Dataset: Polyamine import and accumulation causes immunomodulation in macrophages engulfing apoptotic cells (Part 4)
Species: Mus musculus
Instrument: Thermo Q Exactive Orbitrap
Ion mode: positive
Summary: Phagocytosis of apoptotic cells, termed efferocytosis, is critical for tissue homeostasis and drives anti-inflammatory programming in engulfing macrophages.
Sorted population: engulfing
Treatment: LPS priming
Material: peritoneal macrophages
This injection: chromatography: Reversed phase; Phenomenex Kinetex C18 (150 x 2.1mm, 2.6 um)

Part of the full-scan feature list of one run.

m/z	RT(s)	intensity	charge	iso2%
770.849	37	1.5e7	1	4
838.836	37	1.1e7	1	-
906.823	37	7.4e6	-	-
668.868	37	6.7e6	-	-
736.855	37	6.3e6	-	-
188.212	37	5.9e6	1	-
600.880	37	5.3e6	-	-
185.114	37	5.0e6	1	-
804.842	37	4.4e6	-	-
974.811	37	4.0e6	-	-
872.830	37	3.2e6	-	-
174.196	37	2.9e6	1	-
582.861	37	2.6e6	-	-
710.848	37	2.4e6	-	-
650.848	37	2.1e6	-	-
778.836	37	2.0e6	-	-
676.855	37	2.0e6	-	-
744.842	37	1.8e6	-	-
718.835	37	1.8e6	-	-
642.861	37	1.8e6	-	-
812.829	37	1.7e6	-	-
669.370	37	1.6e6	-	-
226.951	37	2.3e8	1	1
90.977	37	1.7e8	1	-
158.964	37	7.2e7	-	-
362.925	37	5.3e7	1	2
294.938	37	3.6e7	1	1
242.925	37	1.8e7	1	7
378.899	37	5.1e6	-	-
446.886	37	4.8e6	1	-
310.912	37	3.9e6	-	-
514.874	37	2.9e6	-	-
175.119	37	2.1e6	-	-
232.917	37	7.8e6	-	-
488.871	37	7.7e6	-	-
556.858	37	6.7e6	-	-
300.904	37	6.7e6	-	-
624.846	37	5.6e6	-	-
106.951	37	4.3e6	-	-
368.891	37	4.1e6	-	-
436.878	37	3.8e6	-	-
132.003	37	2.8e6	-	-
504.866	37	2.8e6	-	-
322.886	37	2.8e6	-	-
254.899	37	2.6e6	-	-
174.938	37	2.6e6	-	-
186.912	37	2.4e6	-	-
490.868	37	2.4e6	-	-
828.807	37	2.0e6	-	-
558.855	37	1.9e6	-	-
572.853	37	1.7e6	-	-
352.896	38	1.6e7	-	-
82.945	38	1.5e7	-	-
284.909	38	1.2e7	-	-
420.883	38	1.1e7	-	-
478.842	38	5.4e6	-	-
354.893	38	4.7e6	-	-
286.906	38	3.7e6	-	-
480.839	38	3.5e6	-	-
422.880	38	3.3e6	-	-
368.871	38	2.1e6	-	-
189.159	38	2.1e6	-	-
358.862	38	1.5e6	-	-
216.922	38	1.0e8	1	32
148.935	38	1.6e7	-	-
274.880	38	1.6e7	-	-
232.896	38	1.4e7	-	-
342.868	38	1.2e7	-	-
276.878	38	1.0e7	-	-
105.043	38	8.6e6	1	-
400.826	38	8.6e6	-	-
410.855	38	8.3e6	-	-
344.865	38	7.8e6	-	-
412.852	38	5.1e6	-	-
150.932	38	5.1e6	-	-
468.813	38	4.8e6	-	-
234.893	38	4.5e6	-	-
290.875	38	2.6e6	-	-
244.870	38	1.8e6	-	-
206.893	38	3.5e7	-	-
208.890	38	2.3e7	-	-
96.922	38	1.5e7	-	-
264.852	38	1.4e7	-	-
266.849	38	1.3e7	-	-
332.839	38	8.5e6	-	-
334.836	38	8.0e6	-	-
392.794	38	6.8e6	-	-
324.807	38	6.7e6	-	-
280.091	38	6.4e6	-	-
222.867	38	6.1e6	-	-
390.797	38	5.2e6	-	-
322.810	38	4.8e6	-	-
382.765	38	4.6e6	-	-
98.919	38	4.6e6	-	-
224.864	38	3.7e6	-	-
268.846	38	3.7e6	-	-
450.753	38	3.5e6	-	-
210.888	38	3.5e6	-	-
326.804	38	3.1e6	-	-
380.768	38	3.0e6	-	-
384.762	38	2.8e6	-	-
282.823	38	2.3e6	-	-
280.826	38	2.1e6	-	-
121.974	38	2.0e6	-	-
112.896	38	1.9e6	-	-
80.948	39	1.1e8	-	-
219.026	39	1.7e7	1	8
138.906	39	1.6e7	-	-
104.107	39	1.3e7	-	-
140.903	39	1.1e7	-	-
225.034	39	9.7e6	-	-
261.087	39	6.6e6	1	-
188.175	39	5.0e6	-	-
271.039	39	4.6e6	-	-
328.997	39	2.9e6	-	-
184.180	39	2.8e6	-	-
283.069	39	2.4e6	-	-
440.724	39	2.2e6	-	-
442.721	39	2.1e6	-	-
202.191	39	1.9e6	-	-
203.052	39	1.9e8	1	1
256.820	39	1.9e7	-	-
254.823	39	1.5e7	-	-
196.865	39	1.4e7	-	-
198.862	39	1.4e7	-	-
383.115	39	1.4e7	1	-
318.969	39	1.3e7	1	62
261.010	39	9.2e6	1	29
258.817	39	8.8e6	-	-
376.927	39	7.0e6	-	-
378.924	39	6.4e6	-	-
314.778	39	6.4e6	-	-
244.078	39	5.9e6	-	-
239.105	39	5.7e6	1	-
372.737	39	5.4e6	-	-
494.841	39	4.6e6	-	-
312.781	39	4.2e6	-	-
200.859	39	4.2e6	-	-
374.734	39	4.1e6	-	-
316.775	39	3.9e6	-	-
272.794	39	3.5e6	-	-
432.692	39	3.3e6	-	-
430.695	39	3.2e6	-	-
105.111	39	2.9e6	-	-
492.844	39	2.7e6	-	-
370.740	39	2.7e6	-	-
496.838	39	2.7e6	-	-
270.797	39	2.4e6	-	-
214.835	39	2.1e6	-	-
212.838	39	2.1e6	-	-
380.921	39	2.0e6	-	-
376.731	39	1.9e6	-	-
277.061	39	1.8e6	-	-
490.651	39	1.7e6	-	-
147.076	39	1.7e6	-	-
388.711	39	1.6e6	-	-
148.060	39	1.6e6	-	-
260.814	39	1.6e6	-	-
428.698	39	1.5e6	-	-
390.708	39	1.5e6	-	-
83.061	39	2.2e7	-	-
323.010	39	6.0e6	1	-
162.112	39	3.8e6	-	-
380.969	39	2.3e6	-	-
112.062	40	5.7e7	1	-
98.984	40	2.2e7	-	-
132.077	40	1.5e7	-	-
83.061	40	2.4e7	-	-
116.071	40	5.9e6	-	-
75.064	40	2.0e6	-	-
204.123	40	6.5e6	1	-
194.117	40	6.1e6	-	-
118.086	40	4.6e6	-	-
224.127	40	2.0e6	-	-
146.117	40	1.8e6	-	-
178.122	40	1.7e6	-	-
118.123	40	1.5e6	-	-
98.984	41	4.1e7	-	-
148.042	41	2.6e6	-	-
74.097	41	7.1e6	-	-
132.102	41	2.9e6	1	-
83.061	41	3.8e7	-	-
76.040	41	6.9e6	-	-
98.984	42	5.0e7	-	-
142.948	42	4.5e7	-	-
164.930	42	4.4e7	-	-
222.888	42	1.0e7	-	-
280.846	42	5.4e6	-	-
224.885	42	3.3e6	-	-
282.843	42	3.2e6	-	-
260.862	42	3.2e6	-	-
338.805	42	2.5e6	-	-
316.823	42	2.0e6	-	-
158.922	42	2.0e6	-	-
398.760	42	1.6e6	-	-
140.011	42	1.1e7	-	-
258.865	42	4.9e6	-	-
180.904	42	4.5e6	-	-
200.906	42	2.3e6	-	-
340.802	42	2.3e6	-	-
318.820	42	1.9e6	-	-
83.061	43	4.5e7	-	-
320.864	43	2.8e6	-	-
342.846	43	2.1e6	-	-
284.888	43	1.7e6	-	-
74.061	44	2.6e7	-	-
140.010	44	1.3e7	1	1
262.906	44	9.4e6	-	-
83.061	44	4.5e7	-	-
240.924	44	3.1e6	-	-
382.864	44	2.0e6	-	-
98.985	44	4.8e7	-	-
131.010	44	1.6e6	-	-
137.046	45	3.0e6	1	8
123.055	45	6.5e6	1	-
170.096	45	3.2e6	-	-
76.040	46	6.9e6	1	-
113.071	46	2.7e6	-	-
84.056	46	1.8e6	-	-
72.082	46	3.1e6	1	-
88.076	47	1.7e6	-	-
170.096	48	3.3e6	1	-
218.984	48	1.6e6	-	-
110.020	49	6.2e6	-	-
229.906	49	1.8e6	-	-
172.956	50	3.4e6	1	-
137.046	50	1.6e6	1	-
172.977	52	1.5e6	-	-
172.956	54	3.2e6	-	-
182.985	54	5.3e6	-	-
74.097	54	6.3e6	-	-
170.096	57	2.8e6	-	-
76.040	58	5.8e6	-	-
74.097	58	6.2e6	-	-
154.990	58	4.2e6	-	-
132.102	60	3.6e6	-	-
154.990	61	4.1e6	-	-
381.985	62	3.1e6	1	29
170.096	63	2.9e6	-	-
83.061	63	2.2e7	-	-
76.040	63	5.7e6	-	-
154.990	65	4.7e6	-	-
74.097	65	5.9e6	-	-
110.020	66	7.1e6	-	-
102.034	66	6.3e6	-	-
170.096	66	2.8e6	-	-
170.096	68	2.8e6	-	-
74.097	70	5.8e6	-	-
167.013	70	5.0e6	-	-
113.071	70	2.4e6	1	-
74.097	71	6.3e6	-	-
167.013	71	5.4e6	-	-
154.990	71	4.6e6	-	-
367.990	71	1.6e6	-	-
76.040	73	5.1e6	-	-
170.096	73	2.8e6	-	-
76.040	74	5.5e6	-	-
346.008	75	1.6e7	1	-
102.034	75	6.1e6	-	-
74.097	75	5.9e6	-	-
167.013	75	4.8e6	1	-
154.990	75	4.3e6	-	-
76.040	77	5.7e6	-	-
315.079	79	3.2e6	-	-
170.096	79	2.7e6	-	-
76.040	81	5.8e6	-	-
154.990	81	4.7e6	-	-
83.061	81	1.7e7	-	-
293.097	82	1.3e7	-	-
154.990	82	5.1e6	-	-
125.986	82	3.2e6	-	-
170.096	82	3.0e6	-	-
141.958	82	2.8e6	1	-
159.969	82	2.3e6	1	-
143.997	82	2.2e6	-	-
74.097	82	6.0e6	-	-
163.133	82	2.5e6	-	-
167.012	83	4.9e6	-	-
111.039	83	2.5e6	-	-
113.071	83	2.5e6	-	-
182.985	83	8.1e6	1	-
99.532	84	3.2e6	-	-
110.020	84	7.1e6	-	-
98.512	84	5.7e6	-	-
154.990	84	4.7e6	-	-
90.526	84	4.3e6	-	-
113.964	84	4.3e6	-	-
131.974	84	1.7e6	-	-
102.034	85	7.1e6	-	-
74.097	87	5.7e6	-	-
167.013	87	5.0e6	-	-
102.034	88	6.6e6	-	-
74.097	89	5.4e6	-	-
113.071	89	2.4e6	-	-
76.040	89	5.9e6	-	-
170.096	90	2.9e6	-	-
74.097	91	5.4e6	-	-
102.034	91	5.9e6	-	-
113.071	93	2.4e6	-	-
163.133	93	2.3e6	-	-
83.061	94	2.3e7	-	-
74.097	94	5.4e6	-	-
170.096	95	2.8e6	-	-
83.061	96	2.2e7	-	-
76.040	96	5.5e6	-	-
154.990	96	2.9e6	-	-
83.061	97	2.1e7	-	-
170.096	98	2.4e6	-	-
154.990	99	2.5e6	-	-
113.071	99	2.1e6	-	-
170.096	99	2.6e6	-	-
74.097	100	7.5e6	-	-
83.061	100	2.5e7	-	-
194.117	100	6.0e6	-	-
154.990	102	2.7e6	-	-
178.122	102	1.6e6	1	-
170.096	102	2.6e6	-	-
128.143	102	1.8e6	1	-
192.138	103	1.8e6	-	-
205.097	103	5.3e6	1	-
188.070	103	2.7e6	-	-
178.134	104	3.1e6	1	-
100.076	104	2.8e6	1	-
344.227	104	1.6e6	-	-
111.021	104	1.2e7	-	-
130.159	106	4.5e6	1	-
114.092	106	3.2e6	1	-
83.061	106	1.2e8	-	-
170.117	106	3.3e6	1	-
188.128	106	2.2e6	1	-
111.020	107	1.6e7	-	-
83.061	107	1.1e8	-	-
110.020	107	9.9e6	-	-
154.990	107	4.2e6	1	93
122.547	108	2.0e6	-	-
74.097	108	1.0e7	-	-
172.133	109	1.1e7	1	-
217.191	109	4.9e6	1	-
111.020	109	1.8e7	-	-
74.097	109	1.1e7	-	-
112.018	109	6.8e6	-	-
184.985	109	3.9e6	1	37
72.082	109	3.1e6	1	-
139.988	109	2.5e6	1	-
195.993	109	1.8e6	-	-
223.988	109	1.8e6	-	-
124.087	110	2.2e6	1	-
158.190	110	2.0e6	1	-
74.097	112	1.0e7	-	-
83.061	112	2.2e8	-	-
76.040	112	6.6e6	-	-
131.533	112	7.9e6	-	-
132.531	112	2.9e6	-	-
84.058	112	1.8e6	-	-
105.043	113	1.7e6	-	-
84.064	113	1.1e7	1	-
121.065	113	3.8e6	1	-
139.075	113	2.3e6	1	-
183.078	114	5.4e6	1	-
83.061	115	2.2e8	1	-
101.071	115	3.0e6	-	-
97.076	115	1.8e6	1	-
110.020	115	5.6e6	-	-
244.190	115	4.5e6	1	-
226.180	115	2.6e6	1	-
74.097	116	8.4e6	-	-
83.061	117	1.9e8	-	-
214.180	117	2.6e6	1	-
74.097	118	7.6e6	-	-
228.195	120	4.9e6	1	1
273.253	120	1.7e6	1	2
84.064	121	2.1e6	-	-
74.097	122	1.6e6	-	-
100.063	125	1.7e6	-	-
81.045	127	3.3e6	-	-
83.061	128	3.1e7	-	-
100.063	129	6.4e6	-	-
76.040	129	1.7e6	-	-
83.061	130	4.7e7	1	-
85.040	130	3.2e6	-	-
76.040	132	2.3e6	-	-
140.082	133	1.4e7	1	-
100.063	133	1.0e7	-	-
81.045	133	8.1e6	-	-
85.040	133	5.5e6	-	-
84.064	133	3.0e6	1	5
72.069	133	2.1e6	-	-
71.061	133	1.9e6	-	-
98.072	133	1.5e6	-	-
83.061	134	5.6e7	-	-
81.045	134	7.7e6	-	-
83.061	135	5.1e7	-	-
85.040	135	5.0e6	-	-
76.040	135	2.6e6	-	-
100.063	136	9.4e6	-	-
81.045	136	9.3e6	-	-
113.071	136	8.7e6	-	-
99.056	136	2.8e6	1	-
71.061	136	2.0e6	1	-
72.069	138	2.1e6	-	-
